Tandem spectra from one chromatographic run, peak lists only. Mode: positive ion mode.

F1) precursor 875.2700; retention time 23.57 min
strong (>30%): 184.1177 692.8746 815.8648 817.0040 857.9202
medium (5-30%): 185.2125 387.4462 438.3465 479.4268 537.6262 565.7234 573.5519 605.7938 607.4542 620.6111 639.3792 691.6130 704.7068 726.8790 729.2844 742.8484 745.6973 747.8368 748.6377 757.3848 761.9735 773.4992 800.0607 803.0474 813.7875 835.9693 836.9669 837.9348 838.8357 839.6769 858.7262

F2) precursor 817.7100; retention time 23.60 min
strong (>30%): 184.0000
medium (5-30%): 185.0333 186.0855 799.8263
weak (<5%): 757.6642 761.6827 774.7448 788.6507 800.8585

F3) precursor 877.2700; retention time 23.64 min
strong (>30%): 184.1296 817.7413 818.7346 859.8655
medium (5-30%): 311.3589 577.5938 578.6068 595.5936 596.6345 603.4226 604.7949 637.3441 693.3241 694.6542 703.7128 719.7755 788.6324 789.9026 803.4451 816.7407 819.7691 828.3715 835.4112 838.7766 841.8448 849.7938 850.9799 858.8898 860.6608
weak (<5%): 185.1727 435.3661 621.5519 715.5235 795.6478 838.0706 847.5762

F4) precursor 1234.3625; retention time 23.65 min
strong (>30%): 812.0151 822.1255 827.6746 828.3001 835.5224 841.0286 1175.1903 1176.8408 1185.9194 1199.0680 1200.1527 1217.8800
medium (5-30%): 428.9781 503.1699 753.4297 792.7512 840.2139 849.8191 850.7836 869.6734 891.7220 900.7977 913.6044 976.6822 1004.6868 1037.7922 1079.7053 1106.8473 1134.8994 1150.9340 1164.1113 1177.9434 1187.7504 1191.2057 1197.8964 1217.0565

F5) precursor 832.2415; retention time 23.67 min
strong (>30%): 221.0848 281.0515 299.0623 355.0707
medium (5-30%): 147.0658 149.0451 184.0736 225.0434 239.0953 266.9997 285.0101 326.9660 341.0185 344.9771 359.0291 400.9855 415.0375 418.9966 429.0893
weak (<5%): 167.0556 185.0777 186.0772 207.0321 223.0646 295.1034 339.0380 460.9549 475.0023 489.0529

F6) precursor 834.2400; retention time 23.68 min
strong (>30%): 184.0737
medium (5-30%): 149.0453 221.0848 225.0432 239.0956 281.0517 285.0098 299.0617 341.0177 355.0708 356.0716 357.0689
weak (<5%): 125.0002 147.0657 167.0559 222.0847 223.0822 241.0896 256.7451 267.0012 282.0524 283.0509 286.0095 300.0627 301.0579 308.8903 343.0159 344.9674 346.9743 359.0296 360.0298 361.0227 402.9865 415.0371 416.0374 417.0356

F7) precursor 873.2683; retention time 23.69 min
strong (>30%): 813.6714 814.6767 837.8832 855.7944
medium (5-30%): 309.3264 515.2358 525.4630 571.3985 573.6122 575.5194 576.6252 588.9822 595.6251 616.6494 617.6589 620.5822 628.5317 685.4826 689.7668 695.5978 710.6935 743.5903 748.7689 784.9299 796.8330 799.0130 799.7251 811.8174 812.7906 837.1913 841.9135 843.4122 844.4464 854.9326 856.7023 864.0705

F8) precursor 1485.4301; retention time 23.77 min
strong (>30%): 824.7976 1034.7306 1143.9336 1169.2059 1243.3303 1425.1414 1449.8739 1467.4095
medium (5-30%): 495.3227 557.2825 623.2729 752.5143 803.8040 902.5344 978.4786 1085.0645 1089.8395 1257.2278 1361.0670 1380.2234 1383.0634 1385.1725 1411.5435 1416.2184 1432.0345 1440.9707 1468.3822
weak (<5%): 798.7572

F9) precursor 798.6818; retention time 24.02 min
strong (>30%): 184.0737
medium (5-30%): 185.0768 264.2691
weak (<5%): 125.0003 139.8637 195.1005 241.1015 256.8745 299.1655 368.0716 401.2073 461.7494 482.1705 513.0922 515.3727 543.2927 595.1876 634.4062 658.5427

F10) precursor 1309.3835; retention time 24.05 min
strong (>30%): 355.2172 1249.9861 1261.3617 1275.1752
medium (5-30%): 429.1348 430.1896 431.0439 445.4647 446.1783 505.2036 656.8654 822.7437 866.4855 872.8013 955.3522 980.2767 994.7881 1039.7031 1041.1488 1063.0294 1134.0134 1147.9684 1177.7312 1195.8448 1220.6765 1221.9519 1225.1492 1247.3203 1251.6185 1252.4580 1258.5441 1259.4581 1260.3845 1274.0326 1291.8303 1292.6907

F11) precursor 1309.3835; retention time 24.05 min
strong (>30%): 429.0598 1259.2910 1260.3256
medium (5-30%): 355.1668 356.0296 430.1349 503.2199 617.1917 800.7535 838.9539 839.8035 874.9855 980.7057 1010.0524 1059.1324 1065.4974 1077.8629 1087.3113 1117.2500 1133.2909 1148.8751 1180.2385 1209.6213 1220.9728 1224.1912 1224.9041 1244.3958 1248.3259 1249.1300 1249.9071 1257.2902 1273.8054 1274.5616 1291.1323 1292.0842 1293.2115

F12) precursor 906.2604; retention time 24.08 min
strong (>30%): 149.0452 221.0849 225.0435 281.0516 285.0102 299.0623 341.0186 355.0709 356.0714 359.0292 429.0894
medium (5-30%): 147.0660 167.0556 184.0738 207.0329 222.0852 226.0434 239.0954 266.9996 282.0519 286.0103 300.0624 342.0189 344.9773 360.0295 400.9857 401.9856 415.0375 416.0382 418.9961 430.0905
weak (<5%): 150.0440 185.0772 295.1034 326.9663 475.0046

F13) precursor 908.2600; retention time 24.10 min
strong (>30%): 149.0454 221.0852 225.0437 239.0956 281.0519 285.0104 299.0627 341.0190 342.0193 343.0172 355.0712 356.0718 357.0689 359.0295 360.0298 361.0273
medium (5-30%): 147.0661 167.0559 207.0331 222.0856 223.0814 226.0437 267.0000 282.0522 283.0493 286.0109 287.0076 300.0632 301.0597 400.9856 402.9840 415.0381 417.0361 429.0901 430.0907 431.0885

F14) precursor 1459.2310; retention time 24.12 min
strong (>30%): 1263.2581 1323.0098 1336.8093 1411.3319 1427.1947 1442.3899
medium (5-30%): 779.4049 838.8860 1027.1091 1064.7189 1069.3530 1074.3215 1086.2045 1136.3728 1185.1183 1185.8867 1187.2147 1215.7990 1235.1787 1236.4061 1239.9720 1249.2747 1262.0983 1284.3053 1372.0305 1385.8911 1386.6394 1392.4742 1400.1516 1402.6390 1403.9225 1412.9862 1421.8015 1425.0443 1426.1698 1430.3193

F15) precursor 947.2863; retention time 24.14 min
strong (>30%): 815.8546 888.7940 911.7518 928.9397 929.9461
medium (5-30%): 307.3838 414.2905 489.9683 517.5140 557.3608 577.6158 601.7458 615.9417 641.5934 689.7629 690.8969 691.6703 708.4640 709.5107 732.1356 756.8207 809.8505 837.8229 848.6437 864.8877 865.8362 884.9035 886.8176 887.9493 889.9504 901.3715 909.9658 914.0889 914.9296 917.2863 932.6557

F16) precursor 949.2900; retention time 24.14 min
strong (>30%): 837.7824 863.7060 864.8387 889.8289 930.9150 931.9362
medium (5-30%): 424.3985 491.4984 548.5075 556.2847 579.1364 656.7769 664.6495 669.7334 679.8152 691.6053 731.7995 732.7198 746.7745 753.3464 816.0287 816.8191 839.0031 847.7773 861.7884 866.9573 868.7682 886.6870 889.1910 890.9059 897.3244 899.6794 911.6016 912.7319 913.6667 919.5923

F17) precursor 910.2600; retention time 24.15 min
strong (>30%): 149.0451 221.0846 222.0859 223.0811 225.0433 239.0956 281.0512 282.0520 283.0487 285.0105 299.0624 301.0605 341.0184 342.0182 343.0161 355.0710 356.0710 357.0687 358.0688 359.0312 360.0301 361.0269 431.0879
medium (5-30%): 147.0658 150.0442 151.0418 207.0323 227.0397 287.0070 300.0623 344.0154 345.0120 362.0264 402.9819 417.0371 432.0868

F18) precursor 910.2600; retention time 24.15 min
strong (>30%): 357.0656 429.1359 430.1239 431.0949 432.1039 433.0739
medium (5-30%): 269.0348 281.0691 283.1206 340.9810 342.0445 343.0145 344.0202 355.0587 356.0946 358.0984 359.1033 505.1823 893.2145
weak (<5%): 221.1086 223.1313 267.0508 267.9383 271.1050 282.1194 285.1487 295.0964 297.2458 299.0430 345.0517 361.0446 506.1439 507.1373 653.0654 655.2061 891.9997

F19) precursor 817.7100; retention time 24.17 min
strong (>30%): 184.0862
medium (5-30%): 185.0608 186.0597 799.8419
weak (<5%): 798.8193

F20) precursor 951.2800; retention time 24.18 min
strong (>30%): 849.9863 862.9451 866.8303 871.6833 877.7657 891.6445 892.8665 933.6229
medium (5-30%): 299.1026 390.3925 435.5247 492.8699 547.5353 548.8016 573.5688 588.2592 595.6626 603.5593 606.3693 636.4424 670.0248 671.5703 696.0397 707.4880 819.7910 835.7416 840.1623 876.4379 879.1680 879.9359 890.5984 914.8148 915.8607 932.5441 936.9184 941.7715

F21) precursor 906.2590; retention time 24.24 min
strong (>30%): 149.0452 184.0738 221.0849 225.0435 281.0516 299.0624 341.0185 355.0708 359.0291 429.0898
medium (5-30%): 147.0659 167.0560 207.0330 239.0955 266.9992 285.0101 344.9777 400.9855 415.0374 418.9963 475.0045
weak (<5%): 185.0779 209.0111 223.0642 268.9781 295.1042 324.9871 326.9663 343.0002 399.0085 489.0537 534.9722

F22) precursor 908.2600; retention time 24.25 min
strong (>30%): 149.0451 221.0849 225.0435 281.0518 299.0620 341.0183 342.0191 343.0172 355.0705 356.0710 357.0679 359.0291 360.0301 361.0264
medium (5-30%): 147.0668 150.0436 184.0730 222.0853 223.0810 227.0392 239.0947 267.0000 282.0534 283.0485 285.0099 286.0134 300.0626 301.0592 400.9850 401.9861 402.9808 415.0375 417.0333 429.0903 430.0872 431.0878

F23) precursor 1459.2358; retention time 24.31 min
strong (>30%): 1322.4099 1323.3828 1337.2255 1411.3511 1425.4264
medium (5-30%): 620.3782 644.5990 645.2565 835.6783 902.0377 996.7725 1147.1809 1161.4008 1213.9001 1230.5468 1234.1409 1235.0834 1249.3962 1262.3340 1266.2560 1267.3357 1321.2874 1335.4335 1338.7026 1353.3365 1369.8973 1386.0936 1387.1473 1400.8624 1416.2987 1419.1244 1426.4547 1427.4078 1438.1389 1442.5007 1443.1362

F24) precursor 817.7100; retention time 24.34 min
strong (>30%): 184.0518
medium (5-30%): 185.0601 186.0747 799.7932
weak (<5%): 798.8515

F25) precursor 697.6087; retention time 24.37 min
strong (>30%): 311.2947 312.2984
medium (5-30%): 108.9466 114.9148 123.0421 289.7198 311.8584 315.9778 335.2702 428.6537 462.2368
weak (<5%): 156.0815 214.7516 250.0445 419.2394 430.3895 562.4819 685.6763 687.8903

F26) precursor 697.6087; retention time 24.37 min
strong (>30%): 311.3260 679.5555 680.7029
medium (5-30%): 237.1996 239.0833 281.2424 295.3159 297.2867 309.2025 411.2893 444.8664 451.3867 453.3815 469.4532 493.4254 509.3416 523.5726 538.0836 559.5364 567.3940 583.5092 635.6118 637.2861 638.3591 639.5271 662.5149
weak (<5%): 279.0939 284.3316 367.2966 387.1940 423.4162 465.3794 495.3069 579.3554 609.3223 661.7664

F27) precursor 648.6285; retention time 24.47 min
strong (>30%): 630.6880
medium (5-30%): 631.4425
weak (<5%): 264.2295 280.3281 410.4726 588.5671 589.3922 612.7197 618.7924

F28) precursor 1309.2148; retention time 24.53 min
strong (>30%): 1189.1917 1277.1694 1293.2202
medium (5-30%): 1115.1958 1188.2720 1276.4689 1292.5028
weak (<5%): 1027.1259 1100.1829 1101.0538 1187.0897 1203.2092 1277.8862 1309.2079

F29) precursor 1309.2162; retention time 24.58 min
strong (>30%): 1188.1888 1276.0851 1292.1473
medium (5-30%): 1187.3956 1202.2891
weak (<5%): 1025.0510 1026.1277 1099.0786 1100.2152 1101.0471 1113.3542 1114.1678 1201.4613 1221.1294 1290.6963

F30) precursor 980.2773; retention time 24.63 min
strong (>30%): 149.0451 221.0847 225.0434 239.0953 281.0515 285.0099 299.0622 341.0183 355.0707 359.0290 415.0373
medium (5-30%): 147.0658 167.0556 207.0327 266.9997 295.1031 326.9658 344.9767 400.9850 418.9960 429.0887 475.0037
weak (<5%): 91.0572 140.8183 156.0567 209.0123 227.0234 268.9774 283.0291 324.9857 342.9983 460.9548 489.0541 503.1090 534.9719 863.8032

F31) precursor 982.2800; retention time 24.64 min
strong (>30%): 149.0450 221.0846 225.0431 239.0951 281.0515 283.0485 299.0619 341.0182 343.0162 355.0704 356.0711 359.0287 415.0377
medium (5-30%): 147.0659 150.0443 167.0559 207.0316 222.0848 223.0823 226.0435 227.0385 240.0958 282.0522 285.0094 300.0623 301.0600 342.0176 344.9764 357.0671 360.0293 361.0269 400.9811 416.0370 417.0338 429.0893 431.0876

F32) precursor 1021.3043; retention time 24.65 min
strong (>30%): 441.3062 487.1890 528.4802 552.5142 639.3530 664.9168 737.7877 776.3823 830.8356 851.7778 856.0676 866.4254 887.6510 890.6782 920.0985 927.4047 933.9877 937.6935 948.6337 962.6708 964.5382 984.7783 985.9946 1005.2307 1006.3012
medium (5-30%): 377.8513 564.3025 652.5101 654.2760 747.5824 786.6319 842.7153 904.7084 976.1708 1003.9941 1014.6433

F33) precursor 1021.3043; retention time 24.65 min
strong (>30%): 357.4154 447.4313 495.2322 663.7676 740.6338 776.8889 881.9158 908.7591 936.9546 958.7355 962.0676 963.8622 976.0708 983.4514 985.9619 1003.1663 1004.0087
medium (5-30%): 330.0388 331.3159 380.0028 477.2166 575.2803 616.7175 665.8644 695.7769 703.4378 774.1342 790.9511 826.0222 834.8729 850.9416 868.0396 905.1360 910.6879 911.9803 1008.1228

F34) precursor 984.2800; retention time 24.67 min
strong (>30%): 281.0223 357.0443 429.0768 430.0864 431.0724 432.0509 504.1227 505.1489 506.0738 507.0728 967.2670
medium (5-30%): 266.9936 269.0802 270.0150 282.0584 283.0666 284.1034 285.1663 299.0999 300.2224 301.0281 341.1106 342.0466 343.0668 344.0329 345.0227 355.0884 356.1076 358.1428 359.1344 361.0754 417.0235 433.1185 503.0914 966.0560
weak (<5%): 416.1160

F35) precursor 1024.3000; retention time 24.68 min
strong (>30%): 852.7848 936.6780 963.7901 964.4940 981.3075 1006.2807
medium (5-30%): 333.9083 479.2921 496.3827 519.5013 536.4591 577.1717 586.4219 639.9090 648.1785 710.4114 722.6177 742.7607 744.4788 759.9030 774.7787 777.5793 803.7903 809.7485 812.7105 819.6608 846.4261 861.2371 892.6900 924.9806 929.9339 930.9745 966.6459 977.8947 980.6938 989.7858

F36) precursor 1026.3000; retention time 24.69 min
strong (>30%): 355.2046 429.1412 432.3459 503.1166 925.8265 966.4607 967.3898 968.4594 990.5485 1008.0989 1009.0879 1009.7023
medium (5-30%): 281.1010 283.7218 305.1971 341.0089 369.3673 415.1496 440.4128 672.3796 721.5033 769.4948 772.0229 826.6377 839.7435 850.3908 871.9014 891.9911 893.8188 896.5087 903.0577 905.5099 919.6294 930.8777 937.7549 949.0215

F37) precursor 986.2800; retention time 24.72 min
strong (>30%): 281.0399 282.0538 283.1044 284.0376 343.0144 357.0967 358.1557 430.1043 431.0962 432.0867 433.0842 505.1523 506.1423 507.1309 508.1521 969.2974
medium (5-30%): 267.1021 269.0004 285.0365 299.0119 300.0556 301.1482 341.0839 342.0233 344.0171 345.0917 355.0573 356.1062 359.1831 429.0641 434.0895 435.0783 503.1429 504.3047 509.2100 968.0388

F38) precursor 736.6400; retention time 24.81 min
strong (>30%): 440.4696 441.4313 518.5053 519.5063 701.7213 719.7142
medium (5-30%): 439.4220 517.5058 718.8791
weak (<5%): 243.2243 244.2925 257.2388 258.2131 261.2017 262.2872 263.2577 318.2814 491.5572 547.4859 700.8900 736.6423

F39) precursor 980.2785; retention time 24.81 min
strong (>30%): 149.0452 221.0848 225.0437 239.0956 281.0518 285.0098 299.0622 341.0183 355.0709 359.0294 415.0380
medium (5-30%): 147.0656 167.0559 207.0329 266.9989 326.9680 344.9782 400.9853 418.9918 429.0894
weak (<5%): 118.1324 146.1191 337.8775 380.7557 502.7547 551.3379 814.3087 890.3218 952.9767 973.1459

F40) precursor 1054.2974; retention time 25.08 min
strong (>30%): 149.0452 221.0848 225.0435 281.0516 285.0098 299.0622 341.0186 355.0708 359.0290 415.0374
medium (5-30%): 147.0660 167.0557 207.0329 239.0952 266.9995 326.9673 344.9770 400.9854 418.9981 429.0875
weak (<5%): 91.9817 166.0435 186.1869 209.0116 268.9793 283.0298 289.0352 295.1028 313.8075 324.9874 475.0062 489.0523 510.6143 604.1980

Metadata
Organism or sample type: Homo sapiens
Instrument: LTQ Velos ETD
Study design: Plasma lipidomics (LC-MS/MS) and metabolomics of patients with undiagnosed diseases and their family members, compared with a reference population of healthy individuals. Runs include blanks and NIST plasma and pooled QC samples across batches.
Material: blood plasma
Method: LC-MS/MS lipidomics, positive mode
Data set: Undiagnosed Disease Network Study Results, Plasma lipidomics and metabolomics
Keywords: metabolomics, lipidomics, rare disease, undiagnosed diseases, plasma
